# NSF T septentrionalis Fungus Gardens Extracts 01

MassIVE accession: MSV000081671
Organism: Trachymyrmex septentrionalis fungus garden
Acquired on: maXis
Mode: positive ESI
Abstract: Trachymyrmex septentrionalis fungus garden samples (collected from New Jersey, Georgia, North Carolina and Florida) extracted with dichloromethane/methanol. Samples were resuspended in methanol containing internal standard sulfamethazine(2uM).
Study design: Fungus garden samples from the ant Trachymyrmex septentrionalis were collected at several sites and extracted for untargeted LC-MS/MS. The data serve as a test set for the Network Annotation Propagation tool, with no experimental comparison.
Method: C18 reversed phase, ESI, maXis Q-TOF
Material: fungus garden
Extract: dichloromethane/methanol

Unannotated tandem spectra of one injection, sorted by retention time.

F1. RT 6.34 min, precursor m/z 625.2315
| m/z | rel. int. |
|---|---|
| 520.2023 | 178 |
| 540.0133 | 162 |
| 542.2198 | 212 |
| 548.2134 | 178 |
| 552.1943 | 274 |
| 565.2114 | 999 |
| 566.2166 | 895 |
| 619.2325 | 171 |
| 622.0279 | 780 |
| 625.2309 | 981 |

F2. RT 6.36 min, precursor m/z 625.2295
| m/z | rel. int. |
|---|---|
| 403.2169 | 200 |
| 423.3981 | 219 |
| 461.5385 | 202 |
| 493.1829 | 261 |
| 520.2004 | 284 |
| 552.1953 | 204 |
| 565.2083 | 672 |
| 566.2116 | 999 |
| 567.2219 | 223 |
| 625.2319 | 760 |

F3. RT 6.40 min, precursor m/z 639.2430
| m/z | rel. int. |
|---|---|
| 185.0475 | 239 |
| 523.0456 | 264 |
| 533.2138 | 523 |
| 561.2119 | 700 |
| 562.2189 | 423 |
| 589.2103 | 583 |
| 590.2097 | 781 |
| 621.2332 | 655 |
| 622.2540 | 462 |
| 639.2516 | 999 |

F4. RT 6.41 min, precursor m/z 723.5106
| m/z | rel. int. |
|---|---|
| 379.2041 | 141 |
| 415.9522 | 121 |
| 549.4995 | 323 |
| 550.5013 | 249 |
| 551.5039 | 999 |
| 552.4967 | 211 |
| 552.5263 | 183 |
| 583.3178 | 111 |
| 613.7316 | 147 |
| 648.2620 | 113 |

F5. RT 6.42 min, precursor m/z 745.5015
| m/z | rel. int. |
|---|---|
| 195.0024 | 999 |
| 195.0423 | 184 |
| 327.3011 | 173 |
| 454.1725 | 154 |
| 496.7689 | 179 |
| 498.2135 | 196 |
| 551.5051 | 328 |
| 573.4800 | 180 |
| 685.7684 | 314 |
| 696.4974 | 166 |

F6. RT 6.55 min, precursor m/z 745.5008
| m/z | rel. int. |
|---|---|
| 195.0042 | 999 |
| 337.2230 | 184 |
| 367.2157 | 194 |
| 368.1743 | 173 |
| 507.1865 | 167 |
| 549.4723 | 199 |
| 551.4978 | 188 |
| 552.5001 | 367 |
| 700.0046 | 225 |
| 745.4951 | 240 |

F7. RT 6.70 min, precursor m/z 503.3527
| m/z | rel. int. |
|---|---|
| 195.1793 | 91 |
| 295.0724 | 116 |
| 323.2780 | 84 |
| 329.0070 | 76 |
| 334.2322 | 84 |
| 351.1748 | 111 |
| 405.0617 | 76 |
| 459.1753 | 85 |
| 501.2767 | 77 |
| 503.3568 | 999 |

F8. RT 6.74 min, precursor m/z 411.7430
| m/z | rel. int. |
|---|---|
| 258.0476 | 110 |
| 341.6934 | 113 |
| 346.2032 | 209 |
| 362.2359 | 112 |
| 363.2254 | 208 |
| 375.7321 | 128 |
| 389.7354 | 115 |
| 393.1032 | 112 |
| 397.7426 | 155 |
| 411.7430 | 999 |

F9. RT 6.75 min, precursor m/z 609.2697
| m/z | rel. int. |
|---|---|
| 311.2458 | 72 |
| 381.1601 | 78 |
| 386.2732 | 87 |
| 515.1649 | 72 |
| 551.2280 | 273 |
| 579.2672 | 164 |
| 593.2659 | 77 |
| 607.2137 | 110 |
| 607.3648 | 91 |
| 609.2696 | 999 |

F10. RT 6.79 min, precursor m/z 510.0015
| m/z | rel. int. |
|---|---|
| 199.1079 | 206 |
| 233.0726 | 200 |
| 250.1694 | 184 |
| 283.0269 | 261 |
| 339.2904 | 999 |
| 367.1473 | 175 |
| 386.4779 | 179 |
| 451.4838 | 281 |
| 476.9582 | 220 |
| 485.1303 | 177 |

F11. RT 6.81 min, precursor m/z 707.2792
| m/z | rel. int. |
|---|---|
| 321.2535 | 171 |
| 327.0959 | 176 |
| 365.1353 | 999 |
| 366.1389 | 176 |
| 367.1494 | 167 |
| 403.2407 | 196 |
| 413.1482 | 207 |
| 470.8256 | 173 |
| 532.0631 | 165 |
| 703.4191 | 180 |

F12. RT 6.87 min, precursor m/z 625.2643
| m/z | rel. int. |
|---|---|
| 552.2323 | 363 |
| 553.2845 | 214 |
| 579.2534 | 225 |
| 581.2659 | 364 |
| 582.2899 | 207 |
| 592.2610 | 202 |
| 608.2318 | 401 |
| 622.0286 | 260 |
| 623.2509 | 999 |
| 625.2689 | 865 |

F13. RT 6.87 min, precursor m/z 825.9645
| m/z | rel. int. |
|---|---|
| 198.9996 | 143 |
| 288.0103 | 162 |
| 326.1810 | 140 |
| 341.1389 | 221 |
| 342.1660 | 207 |
| 575.4861 | 140 |
| 623.9728 | 186 |
| 767.4755 | 240 |
| 768.4990 | 143 |
| 825.9598 | 999 |

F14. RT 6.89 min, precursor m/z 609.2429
| m/z | rel. int. |
|---|---|
| 185.1280 | 335 |
| 224.0172 | 263 |
| 245.1476 | 269 |
| 327.2306 | 307 |
| 353.1216 | 313 |
| 425.1513 | 382 |
| 479.2072 | 398 |
| 549.2458 | 999 |
| 551.2281 | 626 |
| 581.2386 | 651 |

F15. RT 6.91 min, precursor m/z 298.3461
| m/z | rel. int. |
|---|---|
| 186.2266 | 89 |
| 197.1354 | 112 |
| 202.0324 | 58 |
| 218.8268 | 67 |
| 220.8525 | 56 |
| 249.8878 | 73 |
| 255.1862 | 100 |
| 263.8926 | 96 |
| 289.1615 | 127 |
| 298.3435 | 999 |

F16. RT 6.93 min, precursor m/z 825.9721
| m/z | rel. int. |
|---|---|
| 184.0711 | 160 |
| 185.9468 | 175 |
| 418.3760 | 145 |
| 425.2863 | 150 |
| 492.7874 | 148 |
| 518.3276 | 145 |
| 655.0549 | 148 |
| 767.4784 | 212 |
| 783.1924 | 148 |
| 825.9698 | 999 |

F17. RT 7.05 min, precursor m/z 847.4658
| m/z | rel. int. |
|---|---|
| 184.0747 | 70 |
| 187.1117 | 25 |
| 328.1251 | 26 |
| 402.1577 | 24 |
| 499.2029 | 30 |
| 739.3712 | 25 |
| 791.5278 | 29 |
| 807.9995 | 999 |
| 809.0048 | 176 |
| 847.4597 | 152 |

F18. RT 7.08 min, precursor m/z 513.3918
| m/z | rel. int. |
|---|---|
| 211.0860 | 87 |
| 239.1409 | 73 |
| 266.1324 | 172 |
| 307.1873 | 111 |
| 323.2507 | 79 |
| 427.6707 | 102 |
| 454.9406 | 75 |
| 473.2600 | 79 |
| 489.1898 | 91 |
| 513.3912 | 999 |

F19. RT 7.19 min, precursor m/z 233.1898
| m/z | rel. int. |
|---|---|
| 177.1071 | 97 |
| 201.1300 | 197 |
| 202.1336 | 164 |
| 217.1556 | 999 |
| 217.7482 | 41 |
| 218.1592 | 374 |
| 233.1869 | 546 |

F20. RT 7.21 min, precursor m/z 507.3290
| m/z | rel. int. |
|---|---|
| 227.1817 | 42 |
| 274.2337 | 43 |
| 333.0394 | 46 |
| 402.7940 | 48 |
| 433.9460 | 44 |
| 451.4807 | 47 |
| 453.9546 | 45 |
| 486.3788 | 44 |
| 505.2873 | 59 |
| 507.3303 | 999 |

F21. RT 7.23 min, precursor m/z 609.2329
| m/z | rel. int. |
|---|---|
| 199.0383 | 99 |
| 466.1996 | 91 |
| 504.2248 | 111 |
| 505.2219 | 161 |
| 538.2491 | 114 |
| 549.2172 | 999 |
| 550.2184 | 463 |
| 551.2314 | 179 |
| 593.2382 | 159 |
| 609.2383 | 805 |

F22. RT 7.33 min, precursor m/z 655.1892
| m/z | rel. int. |
|---|---|
| 595.1681 | 999 |
| 596.1688 | 375 |
| 597.1655 | 770 |
| 598.1624 | 151 |
| 599.1660 | 124 |
| 626.1464 | 217 |
| 627.1555 | 171 |
| 628.1494 | 163 |
| 629.1428 | 112 |
| 655.1820 | 99 |

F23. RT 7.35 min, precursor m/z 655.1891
| m/z | rel. int. |
|---|---|
| 595.1669 | 999 |
| 596.1721 | 334 |
| 597.1638 | 596 |
| 598.1681 | 210 |
| 599.1644 | 209 |
| 626.1511 | 209 |
| 627.1546 | 77 |
| 628.1445 | 116 |
| 628.2015 | 73 |
| 655.1951 | 104 |

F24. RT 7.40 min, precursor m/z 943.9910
| m/z | rel. int. |
|---|---|
| 329.2030 | 186 |
| 378.1801 | 230 |
| 484.3851 | 162 |
| 489.3309 | 178 |
| 644.2778 | 162 |
| 681.7537 | 172 |
| 767.4980 | 272 |
| 841.0766 | 168 |
| 925.4628 | 188 |
| 943.9918 | 999 |

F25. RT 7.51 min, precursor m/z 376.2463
| m/z | rel. int. |
|---|---|
| 204.0943 | 121 |
| 231.1008 | 134 |
| 264.1224 | 404 |
| 265.0982 | 157 |
| 265.1203 | 150 |
| 266.0956 | 119 |
| 331.8814 | 118 |
| 341.2253 | 137 |
| 343.1905 | 124 |
| 376.2420 | 999 |

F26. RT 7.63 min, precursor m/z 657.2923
| m/z | rel. int. |
|---|---|
| 551.2130 | 175 |
| 579.2580 | 313 |
| 580.2632 | 309 |
| 597.2744 | 173 |
| 598.2836 | 167 |
| 607.2783 | 311 |
| 625.2581 | 221 |
| 639.3015 | 225 |
| 640.2737 | 191 |
| 657.2959 | 999 |

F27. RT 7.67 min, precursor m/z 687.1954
| m/z | rel. int. |
|---|---|
| 309.1277 | 87 |
| 492.2378 | 77 |
| 498.1178 | 86 |
| 527.3540 | 92 |
| 553.2130 | 163 |
| 575.2006 | 999 |
| 576.2004 | 194 |
| 609.2791 | 86 |
| 619.1894 | 96 |
| 651.4482 | 102 |

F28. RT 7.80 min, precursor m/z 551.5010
| m/z | rel. int. |
|---|---|
| 208.0740 | 168 |
| 253.1433 | 209 |
| 351.1775 | 128 |
| 463.1807 | 141 |
| 493.2616 | 269 |
| 521.2677 | 424 |
| 522.2612 | 397 |
| 548.6562 | 149 |
| 549.2526 | 999 |
| 549.3446 | 501 |

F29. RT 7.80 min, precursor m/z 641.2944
| m/z | rel. int. |
|---|---|
| 440.2754 | 49 |
| 495.2020 | 52 |
| 535.2526 | 58 |
| 547.2380 | 53 |
| 563.2159 | 53 |
| 581.2702 | 109 |
| 582.2590 | 63 |
| 609.2617 | 90 |
| 639.2483 | 112 |
| 641.2994 | 999 |

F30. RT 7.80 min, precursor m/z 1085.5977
| m/z | rel. int. |
|---|---|
| 537.4712 | 92 |
| 553.2297 | 267 |
| 554.2226 | 107 |
| 607.2607 | 231 |
| 629.2357 | 999 |
| 630.2352 | 232 |
| 631.2407 | 157 |
| 666.6342 | 159 |
| 904.5073 | 79 |
| 1050.7794 | 100 |

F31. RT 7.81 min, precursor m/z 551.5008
| m/z | rel. int. |
|---|---|
| 199.0608 | 150 |
| 377.1625 | 135 |
| 493.2627 | 195 |
| 495.3333 | 196 |
| 521.2518 | 929 |
| 523.2613 | 220 |
| 523.3250 | 144 |
| 533.2482 | 140 |
| 549.2501 | 999 |
| 549.3348 | 391 |

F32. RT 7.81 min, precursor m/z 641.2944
| m/z | rel. int. |
|---|---|
| 552.2271 | 249 |
| 553.2417 | 143 |
| 567.2193 | 300 |
| 581.2700 | 156 |
| 591.2167 | 150 |
| 594.2468 | 154 |
| 623.2513 | 136 |
| 639.2452 | 230 |
| 639.4278 | 134 |
| 641.2958 | 999 |

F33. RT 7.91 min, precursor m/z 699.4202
| m/z | rel. int. |
|---|---|
| 310.1097 | 75 |
| 310.1667 | 61 |
| 533.1937 | 57 |
| 575.5181 | 58 |
| 576.5100 | 56 |
| 620.4006 | 56 |
| 663.4438 | 999 |
| 664.4478 | 333 |
| 665.4559 | 63 |
| 699.4255 | 107 |

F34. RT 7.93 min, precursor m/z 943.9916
| m/z | rel. int. |
|---|---|
| 388.1456 | 191 |
| 485.3789 | 168 |
| 537.2545 | 157 |
| 563.2963 | 165 |
| 585.4531 | 159 |
| 683.3620 | 147 |
| 767.4727 | 255 |
| 768.4727 | 166 |
| 922.0371 | 236 |
| 943.9875 | 999 |

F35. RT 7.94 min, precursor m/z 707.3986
| m/z | rel. int. |
|---|---|
| 337.2049 | 18 |
| 366.1302 | 18 |
| 419.7445 | 19 |
| 437.9690 | 20 |
| 595.2336 | 22 |
| 613.3607 | 18 |
| 687.5018 | 27 |
| 705.4965 | 21 |
| 705.5839 | 24 |
| 707.3990 | 999 |

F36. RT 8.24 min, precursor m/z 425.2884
| m/z | rel. int. |
|---|---|
| 176.1453 | 159 |
| 197.1285 | 116 |
| 205.2008 | 165 |
| 231.0880 | 161 |
| 237.1649 | 111 |
| 241.1091 | 111 |
| 283.1676 | 116 |
| 316.9622 | 126 |
| 423.2681 | 130 |
| 425.2854 | 999 |

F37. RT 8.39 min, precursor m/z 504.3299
| m/z | rel. int. |
|---|---|
| 217.1244 | 117 |
| 236.1323 | 439 |
| 237.1267 | 148 |
| 254.1385 | 223 |
| 332.1908 | 207 |
| 333.1844 | 191 |
| 392.2200 | 135 |
| 444.3045 | 697 |
| 445.3038 | 139 |
| 504.3323 | 999 |

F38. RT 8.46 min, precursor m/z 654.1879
| m/z | rel. int. |
|---|---|
| 494.1534 | 64 |
| 520.1274 | 41 |
| 522.1424 | 34 |
| 539.2407 | 999 |
| 540.2438 | 508 |
| 541.2463 | 104 |
| 594.1672 | 576 |
| 595.1714 | 172 |
| 596.1676 | 323 |
| 597.1728 | 69 |

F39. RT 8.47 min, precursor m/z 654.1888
| m/z | rel. int. |
|---|---|
| 494.1534 | 107 |
| 520.1332 | 66 |
| 522.1428 | 43 |
| 539.2416 | 999 |
| 540.2445 | 541 |
| 541.2498 | 83 |
| 594.1681 | 808 |
| 595.1718 | 230 |
| 596.1674 | 314 |
| 597.1774 | 83 |

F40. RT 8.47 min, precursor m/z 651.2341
| m/z | rel. int. |
|---|---|
| 494.1515 | 52 |
| 520.1306 | 53 |
| 539.2404 | 999 |
| 540.2446 | 345 |
| 541.2475 | 48 |
| 583.2363 | 35 |
| 589.1675 | 26 |
| 590.1703 | 25 |
| 594.1681 | 432 |
| 595.1671 | 89 |

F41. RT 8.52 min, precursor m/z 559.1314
| m/z | rel. int. |
|---|---|
| 224.0660 | 177 |
| 225.0492 | 191 |
| 227.0396 | 190 |
| 268.9985 | 355 |
| 285.0107 | 300 |
| 287.0040 | 265 |
| 357.0740 | 373 |
| 375.0832 | 220 |
| 557.2570 | 246 |
| 559.1338 | 999 |

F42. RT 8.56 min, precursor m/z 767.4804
| m/z | rel. int. |
|---|---|
| 195.0050 | 999 |
| 198.9763 | 289 |
| 325.2764 | 195 |
| 475.2430 | 182 |
| 535.3559 | 157 |
| 575.5038 | 760 |
| 576.5053 | 581 |
| 577.5202 | 170 |
| 765.4642 | 523 |
| 767.4809 | 998 |

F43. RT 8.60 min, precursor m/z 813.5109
| m/z | rel. int. |
|---|---|
| 181.0480 | 22 |
| 184.0726 | 97 |
| 262.2302 | 21 |
| 337.2737 | 29 |
| 434.1740 | 21 |
| 519.2884 | 136 |
| 520.2859 | 22 |
| 535.2882 | 34 |
| 811.5425 | 20 |
| 813.5127 | 999 |

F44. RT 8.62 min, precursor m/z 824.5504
| m/z | rel. int. |
|---|---|
| 184.0771 | 632 |
| 259.2117 | 342 |
| 333.2432 | 999 |
| 335.2582 | 555 |
| 336.2604 | 599 |
| 489.3601 | 286 |
| 611.4628 | 471 |
| 743.4376 | 286 |
| 768.4849 | 313 |
| 783.4634 | 440 |

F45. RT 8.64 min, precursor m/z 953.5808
| m/z | rel. int. |
|---|---|
| 213.1648 | 45 |
| 321.0649 | 44 |
| 328.0984 | 43 |
| 477.3585 | 66 |
| 495.3727 | 54 |
| 657.7778 | 47 |
| 813.5128 | 42 |
| 951.4983 | 74 |
| 951.6863 | 44 |
| 953.5784 | 999 |

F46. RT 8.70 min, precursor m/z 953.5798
| m/z | rel. int. |
|---|---|
| 330.8651 | 67 |
| 475.3051 | 47 |
| 477.3368 | 50 |
| 479.3456 | 49 |
| 534.4263 | 49 |
| 562.2601 | 48 |
| 709.4432 | 52 |
| 780.5474 | 47 |
| 951.5485 | 91 |
| 953.5818 | 999 |

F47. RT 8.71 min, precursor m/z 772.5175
| m/z | rel. int. |
|---|---|
| 184.0735 | 999 |
| 185.0785 | 165 |
| 195.0036 | 436 |
| 278.1191 | 91 |
| 317.2278 | 82 |
| 575.5007 | 161 |
| 576.5060 | 165 |
| 597.4855 | 421 |
| 598.4911 | 207 |
| 770.5092 | 106 |

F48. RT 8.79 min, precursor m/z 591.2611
| m/z | rel. int. |
|---|---|
| 177.0554 | 26 |
| 459.2162 | 30 |
| 479.2298 | 25 |
| 531.2407 | 77 |
| 532.2512 | 53 |
| 533.2548 | 139 |
| 534.2595 | 29 |
| 563.2614 | 31 |
| 570.3871 | 29 |
| 591.2600 | 999 |

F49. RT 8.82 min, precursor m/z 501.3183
| m/z | rel. int. |
|---|---|
| 187.0957 | 95 |
| 191.1420 | 105 |
| 212.0980 | 60 |
| 217.0142 | 65 |
| 217.1597 | 72 |
| 332.1797 | 86 |
| 385.2412 | 68 |
| 454.2914 | 61 |
| 467.2762 | 92 |
| 501.3165 | 999 |

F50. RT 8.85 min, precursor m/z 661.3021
| m/z | rel. int. |
|---|---|
| 447.2942 | 391 |
| 459.2187 | 656 |
| 473.2454 | 393 |
| 515.2480 | 999 |
| 516.2493 | 275 |
| 547.2640 | 360 |
| 575.2632 | 861 |
| 576.2723 | 573 |
| 601.2740 | 378 |
| 661.3047 | 664 |

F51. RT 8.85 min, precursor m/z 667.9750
| m/z | rel. int. |
|---|---|
| 219.2163 | 294 |
| 295.1308 | 271 |
| 309.2447 | 332 |
| 351.3062 | 471 |
| 389.2528 | 497 |
| 446.3495 | 260 |
| 469.3594 | 329 |
| 516.9817 | 257 |
| 665.3007 | 999 |
| 666.2916 | 318 |

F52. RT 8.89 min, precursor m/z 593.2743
| m/z | rel. int. |
|---|---|
| 206.1177 | 90 |
| 321.3150 | 88 |
| 461.2295 | 113 |
| 479.2620 | 87 |
| 505.3865 | 86 |
| 533.2578 | 190 |
| 534.2565 | 95 |
| 591.2637 | 257 |
| 591.4007 | 120 |
| 593.2728 | 999 |

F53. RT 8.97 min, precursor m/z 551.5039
| m/z | rel. int. |
|---|---|
| 184.0665 | 170 |
| 185.0828 | 999 |
| 207.0582 | 185 |
| 305.1753 | 196 |
| 379.2060 | 383 |
| 380.2089 | 344 |
| 439.2245 | 425 |
| 440.2301 | 254 |
| 491.3383 | 570 |
| 492.3284 | 411 |

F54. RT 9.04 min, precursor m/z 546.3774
| m/z | rel. int. |
|---|---|
| 183.0733 | 150 |
| 249.1263 | 108 |
| 315.0769 | 78 |
| 389.2700 | 75 |
| 432.2299 | 81 |
| 434.2526 | 178 |
| 437.2215 | 93 |
| 489.3008 | 83 |
| 544.3536 | 148 |
| 546.3769 | 999 |

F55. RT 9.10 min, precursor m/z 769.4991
| m/z | rel. int. |
|---|---|
| 184.0728 | 370 |
| 195.0029 | 999 |
| 198.9753 | 188 |
| 575.5021 | 318 |
| 576.5202 | 195 |
| 597.4976 | 107 |
| 607.2901 | 295 |
| 608.3005 | 116 |
| 767.4796 | 265 |
| 769.4987 | 213 |

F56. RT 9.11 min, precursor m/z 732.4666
| m/z | rel. int. |
|---|---|
| 184.0733 | 142 |
| 278.2285 | 124 |
| 306.1724 | 90 |
| 328.1607 | 82 |
| 563.5072 | 150 |
| 573.4786 | 108 |
| 589.4807 | 94 |
| 620.3346 | 90 |
| 672.4490 | 186 |
| 732.4686 | 999 |

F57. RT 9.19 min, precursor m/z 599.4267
| m/z | rel. int. |
|---|---|
| 217.1062 | 46 |
| 282.2722 | 51 |
| 393.1961 | 54 |
| 399.3802 | 52 |
| 425.4000 | 61 |
| 429.3858 | 51 |
| 455.3974 | 61 |
| 574.3444 | 53 |
| 582.4267 | 47 |
| 599.4272 | 999 |

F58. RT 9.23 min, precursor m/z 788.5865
| m/z | rel. int. |
|---|---|
| 184.0740 | 999 |
| 185.0767 | 117 |
| 198.9790 | 83 |
| 245.2263 | 81 |
| 257.2314 | 78 |
| 290.2483 | 115 |
| 300.2954 | 86 |
| 308.2607 | 106 |
| 532.5182 | 95 |
| 590.5156 | 106 |

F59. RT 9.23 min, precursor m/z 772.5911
| m/z | rel. int. |
|---|---|
| 184.0715 | 892 |
| 185.0786 | 211 |
| 195.0005 | 999 |
| 257.2256 | 290 |
| 300.2900 | 813 |
| 574.5251 | 309 |
| 575.5173 | 514 |
| 576.5029 | 257 |
| 576.5301 | 267 |
| 769.5060 | 239 |

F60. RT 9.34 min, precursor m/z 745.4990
| m/z | rel. int. |
|---|---|
| 184.0718 | 357 |
| 195.0033 | 879 |
| 551.5035 | 362 |
| 552.5024 | 208 |
| 575.5029 | 999 |
| 576.5076 | 397 |
| 577.5081 | 166 |
| 587.5048 | 196 |
| 603.5406 | 186 |
| 745.5000 | 310 |
